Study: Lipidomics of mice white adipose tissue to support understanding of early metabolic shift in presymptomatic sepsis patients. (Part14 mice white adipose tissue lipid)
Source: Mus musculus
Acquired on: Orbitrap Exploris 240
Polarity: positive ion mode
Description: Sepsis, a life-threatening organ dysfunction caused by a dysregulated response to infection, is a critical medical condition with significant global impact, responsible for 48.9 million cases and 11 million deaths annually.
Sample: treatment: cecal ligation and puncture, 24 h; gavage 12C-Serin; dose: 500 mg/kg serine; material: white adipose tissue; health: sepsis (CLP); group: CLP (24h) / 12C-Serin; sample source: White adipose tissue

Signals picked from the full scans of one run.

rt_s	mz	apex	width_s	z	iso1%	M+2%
298	430.653	3.7e5	6	3	77	-
298	805.224	2.4e5	4	1	64	36
300	836.199	8.1e5	5	1	77	58
302	568.457	2.0e6	5	1	36	-
302	519.139	5.6e5	5	1	44	30
302	503.108	2.4e5	5	1	50	34
304	650.536	4.5e5	7	1	48	-
304	706.598	2.7e5	5	1	41	-
304	678.567	2.6e5	8	1	37	-
309	676.551	1.9e5	6	1	41	-
310	648.520	6.3e5	5	1	42	-
311	684.454	2.5e5	5	1	57	-
312	535.170	2.4e5	5	-	-	-
314	926.249	2.5e5	6	1	82	79
315	652.551	3.2e5	7	1	50	-
315	645.476	2.6e5	6	2	79	-
316	626.536	3.6e5	6	1	47	-
316	631.492	5.5e5	6	1	41	10
316	680.583	2.0e5	15	-	-	-
317	704.582	4.4e5	5	1	51	-
317	653.475	2.1e5	5	1	44	-
318	686.182	1.0e6	5	1	71	50
318	669.155	3.9e5	5	1	65	44
318	1026.227	2.1e5	5	1	72	91
320	804.226	1.2e6	5	1	74	59
320	780.554	9.9e5	7	1	52	13
320	783.110	8.8e5	5	1	61	64
320	767.135	6.3e5	5	-	-	-
320	768.136	5.0e5	5	1	73	37
320	818.240	4.3e5	5	1	69	59
320	624.520	3.0e5	8	1	41	-
320	745.153	2.0e5	5	1	75	69
320	1007.301	1.7e5	5	1	90	65
321	445.120	9.9e5	11	1	42	23
321	612.200	2.3e5	7	1	63	48
322	462.147	1.3e6	8	1	40	27
322	701.559	5.2e5	8	1	44	12
326	658.510	1.9e5	9	-	-	-
326	617.515	1.8e5	9	1	49	-
326	712.293	4.4e5	6	1	67	46
326	426.431	2.8e5	5	1	31	-
326	926.250	2.2e5	6	1	72	82
326	744.260	2.0e5	52	-	-	-
326	704.779	1.7e5	7	-	-	-
327	593.158	1.9e6	5	1	61	39
327	698.274	1.8e6	5	1	63	39
327	355.070	5.8e5	6	1	25	24
327	726.305	4.1e5	5	1	62	43
327	968.262	3.2e5	5	1	96	74
327	671.167	3.1e5	5	1	66	28
327	854.569	2.9e5	5	1	39	-
327	657.507	2.5e5	7	-	-	-
327	577.126	2.3e5	3	1	43	-
327	704.522	2.3e5	10	2	50	-
327	804.553	2.2e5	7	1	58	-
327	940.229	2.1e5	6	-	-	-
327	941.230	2.1e5	5	1	82	59
327	697.253	1.9e5	5	-	-	-
327	832.295	1.8e5	6	1	69	63
328	684.454	1.4e6	5	1	50	14
328	912.197	1.2e6	5	1	80	88
328	202.078	1.0e6	7	1	15	-
328	611.365	6.9e5	5	1	44	13
328	691.172	2.9e5	6	1	57	46
328	656.424	2.7e5	5	1	51	-
328	671.183	2.3e5	5	-	-	-
328	672.179	1.9e5	4	-	-	-
328	203.086	2.3e5	5	-	-	-
328	304.300	2.0e5	78	-	-	-
330	716.229	4.5e5	6	-	-	-
330	717.230	3.4e5	5	-	-	-
330	718.228	2.5e5	5	-	-	-
330	419.314	2.3e5	7	2	45	-
330	837.621	4.1e5	7	1	53	23
331	383.331	2.5e5	5	1	29	-
334	517.903	1.0e6	5	2	71	-
334	650.536	6.5e5	7	1	44	-
334	655.491	3.0e5	6	1	52	-
334	1034.798	2.8e5	5	1	75	24
335	762.180	1.8e6	5	1	74	57
335	706.598	3.8e5	6	1	47	15
335	804.225	2.8e5	5	1	77	66
335	678.567	2.4e5	6	1	37	-
335	783.110	2.2e5	5	-	-	-
335	745.154	1.8e5	5	1	67	59
336	790.212	7.7e5	5	1	68	59
336	818.239	2.5e5	5	1	67	59
336	767.136	2.4e5	5	1	73	59
336	784.111	1.9e5	5	1	75	50
340	788.269	1.7e5	5	1	69	57
341	526.448	8.0e5	5	1	34	8
341	531.402	5.0e5	5	1	33	-
341	547.376	3.2e5	5	1	34	-
342	912.197	1.1e6	7	1	87	74
342	968.260	4.4e5	6	1	90	76
342	940.228	4.3e5	7	1	80	67
342	954.243	1.8e5	7	1	78	70
343	612.200	3.0e5	7	1	56	40
344	830.569	4.6e5	13	1	56	20
344	654.567	2.5e5	6	1	47	-
345	626.536	7.1e5	6	1	45	9
345	631.491	4.3e5	6	1	41	16
345	682.598	1.9e5	7	-	-	-
345	740.547	1.8e5	6	1	67	-
346	754.562	1.1e6	5	1	51	15
346	698.499	7.3e5	5	1	50	11
346	726.530	2.6e5	6	1	49	-
347	714.214	4.5e5	5	1	73	49
347	762.507	2.2e5	6	1	47	-
348	780.553	5.0e5	7	1	46	-
348	836.199	1.1e6	5	1	83	73
348	864.231	2.4e5	5	1	81	57
349	730.538	6.7e5	9	1	52	18
349	624.520	3.6e5	6	1	44	-
349	629.475	2.7e5	5	1	38	-
350	680.583	3.0e5	7	1	44	-
350	652.551	3.9e5	7	1	41	-
352	912.197	2.1e6	6	1	82	77
352	968.260	8.9e5	6	1	88	80
352	940.229	6.2e5	6	1	87	79
353	954.244	2.9e5	6	1	78	86
354	525.381	1.8e5	6	-	-	-
354	591.499	2.4e5	8	1	37	-
355	654.247	5.7e5	5	1	61	43
356	517.903	3.9e5	7	2	74	-
358	402.349	2.6e5	5	1	41	-
361	762.180	2.0e6	5	1	70	57
361	790.212	4.3e5	5	1	64	60
362	593.158	9.2e5	6	1	55	41
363	657.507	1.7e5	9	-	-	-
364	617.514	2.7e5	11	1	42	-
364	650.536	2.6e5	9	1	39	-
368	788.522	2.6e5	4	1	36	-
368	806.570	1.7e6	8	-	-	-
368	685.187	9.4e5	5	-	-	-
368	595.136	6.3e5	5	1	63	36
368	526.431	2.0e5	25	-	-	-
368	725.141	1.9e5	3	-	-	-
369	702.214	2.2e6	6	1	63	52
369	686.185	8.4e5	5	-	-	-
369	687.185	8.0e5	6	1	47	-
369	847.606	2.5e5	3	-	-	-
369	706.212	2.5e5	4	-	-	-
369	282.905	2.4e5	80	-	-	-
370	807.573	1.1e6	7	-	-	-
370	552.462	7.9e5	5	-	-	-
370	445.120	7.1e5	12	-	-	-
371	227.450	6.3e5	6	-	-	-
371	652.551	5.6e5	10	-	-	-
371	596.222	3.5e5	7	-	-	-
371	355.070	2.0e6	7	-	-	-
371	891.277	1.0e6	6	-	-	-
371	268.978	9.7e5	6	-	-	-
371	285.010	9.2e5	4	-	-	-
371	356.070	9.2e5	5	-	-	-
371	857.203	8.8e5	7	1	64	-
371	780.553	7.7e5	6	-	-	-
371	308.026	6.1e5	6	-	-	-
371	429.089	4.9e5	7	-	-	-
371	368.425	3.7e5	5	-	-	-
371	624.521	3.7e5	5	-	-	-
371	212.810	3.6e5	7	-	-	-
372	877.262	1.8e6	5	-	-	-
372	299.062	1.6e6	6	-	-	-
372	853.356	8.8e5	6	-	-	-
372	835.231	8.1e5	4	-	-	-
372	212.566	7.0e5	6	-	-	-
372	357.067	6.6e5	5	-	-	-
372	223.064	6.2e5	8	-	-	-
372	212.816	5.8e5	6	-	-	-
372	213.065	5.7e5	6	-	-	-
372	225.043	5.4e5	7	-	-	-
372	228.105	3.3e5	8	-	-	-
372	281.051	3.2e5	6	-	-	-
373	203.086	2.1e6	6	-	-	-
373	359.029	1.3e6	6	1	36	-
373	864.267	1.2e6	6	1	85	52
373	224.128	1.1e6	235	-	-	-
373	858.247	9.8e5	6	-	-	-
373	950.322	4.5e5	4	-	-	-
374	884.279	6.2e5	7	-	-	-
374	389.397	4.2e5	17	-	-	-
374	912.198	3.8e5	3	-	-	-
375	526.431	3.1e5	45	-	-	-
377	564.251	5.9e5	6	1	51	-
377	596.223	2.3e5	108	-	-	-
377	520.140	1.9e5	5	-	-	-
377	582.473	1.2e6	7	1	40	18
378	628.495	2.2e5	5	-	-	-
379	519.139	3.5e5	7	-	-	-
379	654.247	2.1e5	5	-	-	-
379	609.189	2.0e5	5	-	-	-
379	655.247	1.9e5	3	-	-	-
379	602.478	1.7e5	5	-	-	-
379	730.245	2.2e6	7	1	64	51
380	655.490	1.7e5	8	-	-	-
380	685.187	2.3e6	6	1	67	51
380	723.143	1.2e6	7	1	63	56
380	707.169	4.3e5	7	1	67	52
380	758.276	2.3e5	5	-	-	-
381	595.137	2.0e6	7	1	54	39
381	650.536	3.9e5	8	1	45	-
381	563.074	2.5e5	6	1	53	36
381	734.242	2.4e5	7	1	35	-
381	579.106	2.0e5	6	1	55	39
382	744.260	1.0e6	8	1	71	55
382	578.478	6.0e5	9	1	41	10
382	583.434	2.7e5	9	1	55	-
382	759.277	1.9e5	6	1	46	-
382	968.260	1.9e5	8	-	-	-
382	912.197	4.6e5	7	1	84	-
382	282.905	2.3e5	108	-	-	-
383	836.199	1.4e6	7	1	83	66
384	726.530	9.3e5	6	1	51	28
384	681.472	4.9e5	5	1	44	-
384	864.228	3.8e5	6	1	76	55
384	819.172	3.2e5	6	1	84	58
384	628.192	3.0e5	7	-	-	-
384	629.193	2.1e5	9	-	-	-
384	804.549	2.0e5	7	1	43	-
384	740.547	5.9e5	6	1	52	14
384	914.197	3.6e5	7	1	53	29
385	450.431	4.2e5	7	1	37	-
386	560.903	2.1e5	9	2	72	-
388	714.507	6.8e5	7	1	39	14
388	628.551	2.0e5	8	1	43	-
389	706.598	1.9e5	7	1	49	-
389	656.582	1.8e5	7	1	35	-
390	522.150	4.6e5	6	1	50	34
390	760.199	3.2e5	6	-	-	-
390	633.507	3.2e5	8	1	46	-
391	626.216	1.7e6	10	1	58	34
391	761.200	2.7e5	7	1	69	30
394	966.260	1.8e5	9	-	-	-
394	956.231	1.7e5	10	1	60	82
395	764.522	2.1e5	5	1	41	-
395	655.195	1.9e5	7	1	46	-
396	685.187	1.4e6	7	1	70	60
396	758.276	8.3e5	7	1	73	61
396	651.146	5.2e5	7	1	57	48
396	579.106	4.3e5	5	1	45	35
396	564.075	3.0e5	5	1	51	23
396	684.203	2.1e5	11	-	-	-
396	769.140	2.0e5	5	1	46	36
396	716.229	7.8e5	5	1	62	36
396	728.230	6.9e5	5	1	49	-
396	612.163	1.7e5	7	-	-	-
397	563.074	4.9e5	7	-	-	-
397	203.086	2.1e5	8	-	-	-
398	439.997	1.7e5	6	-	-	-
399	968.259	2.4e5	10	1	85	65
399	832.583	1.8e5	12	-	-	-
399	376.396	5.4e5	5	1	26	-
399	914.196	3.6e5	7	-	-	-
400	742.561	1.2e6	6	1	37	-
400	764.544	4.0e5	6	1	46	-
400	659.491	4.0e5	7	2	83	-
400	758.585	2.6e5	6	-	-	-
401	570.547	1.5e6	7	1	44	11
401	756.554	7.8e5	9	1	52	-
401	659.522	3.5e5	8	-	-	-
401	566.479	2.1e5	5	1	32	-
401	619.530	2.1e5	8	-	-	-
402	710.629	2.0e5	7	1	48	-
403	744.554	9.2e5	7	1	43	14
403	682.598	6.7e5	7	1	47	12
403	654.567	6.1e5	8	1	42	12
403	626.536	6.0e5	6	1	43	-
404	631.491	3.1e5	8	1	43	-
404	371.241	1.7e5	13	-	-	-
405	578.478	1.1e6	5	1	41	8
405	371.264	2.7e5	4	2	37	-
405	1000.269	1.7e5	7	1	100	83
405	583.434	4.0e5	7	1	50	15
406	599.407	2.0e5	6	1	39	-
406	606.509	1.7e5	5	-	-	-
407	725.557	4.0e5	7	1	43	-
407	864.230	1.9e5	7	1	77	66
409	836.198	4.1e5	7	1	70	65
411	640.232	2.4e5	7	1	58	43
411	740.522	7.9e5	7	1	51	13
413	680.583	2.2e5	9	1	53	-
413	940.228	2.4e5	13	1	92	69
413	915.196	1.9e5	16	-	-	-
413	910.217	1.7e5	16	-	-	-
414	912.197	4.9e5	15	1	77	-
414	652.551	3.2e5	12	1	47	-
415	657.507	2.1e5	12	-	-	-
415	708.614	2.5e5	11	-	-	-
416	416.365	5.3e5	6	1	30	-
417	770.570	2.2e5	11	1	55	27
419	706.539	8.0e5	9	1	43	9
419	654.510	3.1e5	7	1	55	-
420	760.198	1.9e5	7	1	71	48
421	604.494	1.6e6	7	1	40	9
421	609.449	5.8e5	7	1	41	9
421	625.423	4.0e5	8	1	39	14
421	632.525	3.4e5	7	1	40	-
422	986.216	1.9e5	12	1	80	82
425	737.641	2.3e5	8	-	-	-
425	760.629	2.0e5	7	1	43	-
425	832.585	7.8e5	11	1	53	15
425	613.423	3.6e5	6	1	30	-
425	620.525	2.5e5	7	1	39	-
426	592.494	1.2e6	7	1	37	8
426	597.449	5.2e5	7	1	45	11
426	533.418	2.4e5	7	1	30	-
427	628.551	3.0e5	7	1	44	-
427	633.506	2.3e5	6	1	40	-
428	836.544	1.0e6	9	1	50	16
429	662.232	1.9e5	6	-	-	-
430	729.590	3.8e5	8	1	49	-
430	578.478	1.7e5	7	-	-	-
433	355.070	2.3e5	9	1	25	-
433	785.286	2.3e5	8	-	-	-
433	429.089	1.8e5	8	-	-	-
433	772.292	1.9e6	7	1	69	49
433	800.323	8.8e5	7	1	72	56
433	667.176	7.2e5	7	1	58	41
433	786.309	4.5e5	7	1	58	52
433	771.274	2.0e5	7	-	-	-
433	766.190	1.9e5	6	-	-	-
433	626.536	1.9e5	13	-	-	-
433	735.563	1.7e5	9	-	-	-
434	765.191	2.4e5	7	-	-	-
434	754.535	2.0e5	6	1	42	-
435	760.199	6.9e5	7	1	70	60
435	790.247	3.5e5	6	1	77	73
435	654.566	1.9e5	9	1	49	-
435	430.378	1.8e5	6	-	-	-
435	767.188	1.8e5	6	1	47	-
435	630.193	1.7e5	90	-	-	-
435	836.199	1.7e5	10	-	-	-
436	816.263	1.7e5	8	1	59	-
437	454.462	2.4e5	7	-	-	-
441	904.591	7.1e5	7	1	52	18
443	672.557	1.2e6	6	1	43	14
443	686.572	3.8e5	6	1	50	18
443	614.485	2.6e5	9	1	27	-
443	805.555	2.3e5	8	-	-	-
444	613.483	3.2e5	7	-	-	-
444	786.505	1.7e5	7	1	56	-
445	804.551	4.0e5	9	-	-	-
450	575.407	9.6e5	7	1	37	12
450	519.441	1.8e5	9	1	36	-
451	559.433	1.6e6	7	1	39	9
451	582.510	5.3e5	7	1	41	7
451	257.211	2.0e5	7	-	-	-
451	865.652	1.7e5	7	1	49	-
451	596.526	3.1e5	7	1	42	-
453	816.264	1.4e6	7	1	76	56
453	788.233	2.2e5	7	1	80	59
453	687.220	2.0e5	11	-	-	-
454	857.185	8.5e5	8	1	83	76
454	817.193	6.6e5	7	1	83	-
454	873.160	6.4e5	8	-	-	-
455	809.589	1.9e6	14	-	-	-
455	908.293	1.8e6	8	1	79	67
455	894.277	1.2e6	8	1	79	68
455	705.591	7.7e5	9	1	46	14
455	836.198	6.3e5	8	1	83	63
455	874.160	5.7e5	7	1	77	50
455	686.219	3.3e5	9	-	-	-
455	878.242	2.0e5	7	-	-	-
456	864.230	2.3e5	8	1	73	80
456	879.243	2.0e5	8	-	-	-
456	893.256	1.7e5	9	-	-	-
456	819.194	5.0e5	7	1	52	-
457	810.592	6.1e5	14	-	-	-
457	839.199	2.1e5	8	1	52	-
457	518.493	2.1e5	9	-	-	-
458	604.494	1.1e6	8	1	44	11
458	790.538	9.8e5	11	1	56	-
458	609.449	5.6e5	8	1	41	-
458	536.504	3.4e5	8	1	43	-
459	625.423	4.7e5	8	1	35	-
460	812.544	8.0e5	9	1	48	15
460	672.557	4.6e5	7	1	49	-
461	635.465	1.4e6	7	1	54	14
461	658.541	7.1e5	7	1	51	-
462	651.439	1.2e6	7	1	44	16
462	371.240	1.8e5	16	-	-	-
462	914.529	1.7e5	7	-	-	-
462	669.155	8.8e5	9	1	66	55
462	797.162	7.6e5	7	1	66	60
462	781.187	6.7e5	8	-	-	-
462	796.525	6.0e5	7	1	57	22
462	790.578	4.7e5	7	1	50	19
462	203.086	3.3e5	10	-	-	-
462	910.510	2.6e5	10	1	47	-
462	848.539	2.6e5	7	-	-	-
462	790.248	1.9e5	5	1	52	65
462	832.499	1.9e5	9	1	45	-
462	918.547	1.7e5	5	-	-	-
462	344.228	1.7e5	107	-	-	-
463	818.279	1.1e6	8	1	74	57
463	842.522	5.7e5	9	1	57	14
463	782.188	5.5e5	8	1	73	43
463	759.502	2.8e5	8	-	-	-
463	834.599	2.6e5	10	1	82	-
